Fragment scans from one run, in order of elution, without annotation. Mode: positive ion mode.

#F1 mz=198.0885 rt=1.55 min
58.0669 13
80.9461 48
82.9443 6
100.1100 91
106.1045 16
156.0746 106
198.0884 1000

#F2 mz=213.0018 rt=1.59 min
96.9247 1000

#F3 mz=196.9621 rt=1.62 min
80.9473 956
98.9838 1000
99.0218 21
107.0532 23
178.9100 42
196.9616 833

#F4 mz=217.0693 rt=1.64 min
80.9466 191
180.9032 558
180.9243 129
197.1980 172
217.0681 1000

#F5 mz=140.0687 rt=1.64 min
80.9445 1000
81.0465 398
96.0793 239
140.0707 658

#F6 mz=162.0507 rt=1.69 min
55.0536 170
60.0804 683
102.0880 570
103.0387 1000
162.0502 995

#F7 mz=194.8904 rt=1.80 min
135.0066 27
176.8654 69
177.0343 102
194.8901 1000

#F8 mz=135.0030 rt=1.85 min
62.9808 502
77.0215 604
77.0546 18
78.9977 528
84.9602 1000
84.9891 41
88.0752 67
90.9014 106
90.9751 115
102.9289 155
116.9977 300

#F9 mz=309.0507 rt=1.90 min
100.9914 153
110.9785 19
128.9857 701
135.0044 278
143.0008 18
144.8860 15
145.0196 153
145.0850 48
164.9795 26
173.0129 1000
173.0631 11
174.9896 95
189.0081 48
201.0064 70
216.9621 16
218.9304 33
218.9547 15
219.0188 338
219.0819 28
262.9612 28
262.9787 25

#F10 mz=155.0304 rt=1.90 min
55.0176 355
56.9643 308
64.9972 724
65.0262 17
66.9848 170
73.0275 51
74.0002 49
78.9646 52
81.0333 24
84.9592 16
87.0101 59
95.0087 66
100.9913 362
110.9752 1000
111.9767 67
118.9196 15
128.9866 475
129.0173 14
129.9883 59
145.0129 17
146.9991 13

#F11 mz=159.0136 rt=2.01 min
55.0179 64
63.0422 112
67.0033 52
68.9816 542
69.0183 142
80.9462 189
80.9735 91
86.9943 58
94.9964 57
98.9858 151
100.0685 17
113.0092 1000
113.0518 16
118.9195 21
122.9438 39
128.9860 42
136.9312 173
141.0991 45
159.0158 22

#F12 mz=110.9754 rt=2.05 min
69.0846 50
74.9286 118
75.0013 22
76.8809 16
92.9421 257
92.9747 92
93.0119 262
110.9750 1000

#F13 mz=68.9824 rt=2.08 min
68.9691 171
68.9960 1000

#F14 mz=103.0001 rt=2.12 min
84.9601 1000
102.9980 138

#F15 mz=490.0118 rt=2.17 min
80.9456 36
82.9468 67
96.9216 31
124.9373 299
136.0592 43
256.9774 37
271.9216 25
276.9400 13
290.0911 69
354.9337 36
357.9560 24
374.0228 134
376.7791 45
392.0357 1000
398.8723 25
400.8402 12
425.7508 27
453.9593 47
471.9841 39
490.0052 115

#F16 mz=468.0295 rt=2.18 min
80.9462 27
82.9440 35
119.0096 115
120.9646 199
136.0617 68
158.0440 413
196.8695 41
200.9274 39
234.9987 140
238.0114 26
250.0958 280
290.0846 39
306.1041 25
354.8682 23
359.8374 44
364.9383 26
370.0513 1000
374.7370 27
392.9627 25
400.8172 43
431.9687 41
450.0125 34

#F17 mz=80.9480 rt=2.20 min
62.9638 16
65.9918 8
80.9478 1000

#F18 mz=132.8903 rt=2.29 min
86.9543 61
86.9946 54
88.9688 1000
100.9315 208
101.0083 584
104.9826 71
114.9710 101
114.9875 325

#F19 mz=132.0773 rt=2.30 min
84.9599 62
86.0685 8
90.0528 13
92.0747 18
99.9261 77
101.0216 62
101.0509 8
101.9379 114
101.9627 9
113.9410 47
115.0229 5
115.9972 8
132.0770 1000

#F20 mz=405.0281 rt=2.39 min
62.9818 52
103.0135 53
129.0535 21
132.9885 446
147.0033 108
152.0551 20
154.9685 18
156.9884 22
169.0331 17
176.9776 77
184.9844 20
190.9911 21
212.9997 42
218.9873 40
236.9996 1000
253.1741 19
271.0419 15
297.0153 19
299.0273 30
300.9993 31
359.0351 16
368.9416 27

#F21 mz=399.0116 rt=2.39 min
84.9597 51
98.9772 99
124.9911 202
168.9803 122
180.9716 42
186.9941 118
206.9844 1000
230.9775 53
231.0161 43
250.0118 93
251.0056 55
262.9230 42
265.0239 63
267.0065 155
293.0197 262
294.9976 71
318.9976 162
326.9274 63
337.0088 46
352.9186 64
361.0222 75
381.0295 179

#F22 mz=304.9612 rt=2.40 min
58.0655 49
69.0341 34
80.9477 48
113.0075 27
114.8881 26
126.0900 58
130.0849 24
136.9313 1000
139.0205 23
169.0306 42
191.0180 63
206.9796 65
210.8523 44
212.9142 51
250.9094 46
254.8878 53
254.9974 36
269.1492 69
269.9230 54
287.9389 28
294.9818 58
304.9614 67

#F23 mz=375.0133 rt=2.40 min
80.9456 50
154.9702 30
169.0348 116
170.9394 39
189.9566 34
191.0165 89
194.9561 40
206.9835 830
233.9919 115
245.9943 30
258.9373 34
288.9995 141
304.0158 52
304.9949 49
313.9908 60
314.9819 61
318.8300 49
322.9675 32
332.0048 1000
338.9445 38
357.9841 89
375.0088 91

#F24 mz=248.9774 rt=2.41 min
60.0806 37
80.9481 1000
80.9822 13
81.0977 21
82.9791 45
85.0269 315
86.0316 108
88.0464 34
98.9747 56
104.0432 30
124.9893 100
126.9704 88
140.9844 31
168.9779 31
174.8793 44
180.8823 26
188.9451 19
189.0753 120
190.0760 37
198.9326 21
212.8578 35
212.9975 34

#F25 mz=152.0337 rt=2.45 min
59.0731 678
59.9525 153
84.9565 67
96.0184 53
110.0359 346
124.0159 194
134.9406 275
135.0296 1000
135.0617 44
137.1088 55

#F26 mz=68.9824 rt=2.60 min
59.9681 1000
59.9930 69
60.0077 37

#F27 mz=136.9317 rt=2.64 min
56.9652 24
87.9428 7
101.0118 26
118.9233 134
118.9544 30
119.0093 26
136.9318 1000

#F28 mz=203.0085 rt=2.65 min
72.0627 211
74.9281 72
81.0183 61
82.9421 175
88.0871 165
88.9524 412
113.0554 78
124.9943 31
131.0095 151
132.0535 61
134.9412 165
138.9426 30
138.9627 99
138.9878 252
142.9479 60
152.9764 170
156.8994 234
159.1253 264
166.9559 90
166.9932 146
172.9077 28
203.0054 1000

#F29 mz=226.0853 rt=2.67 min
74.9322 887
84.9564 254
134.9414 1000
136.9316 562
149.9154 338
208.9123 230

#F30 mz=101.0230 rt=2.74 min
55.0182 1000
55.0437 20
68.9824 639
73.0285 958
101.0236 294

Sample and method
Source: Mus musculus
MS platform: 6545 Q-TOF LC/MS
Health: healthy
Material: bronchoalveolar lavage fluid
Treatment: untreated control
Extract: chloroform-methanol-water (1:3:1)
Latitude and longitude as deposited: 40.00 N, 83.02 W
Title: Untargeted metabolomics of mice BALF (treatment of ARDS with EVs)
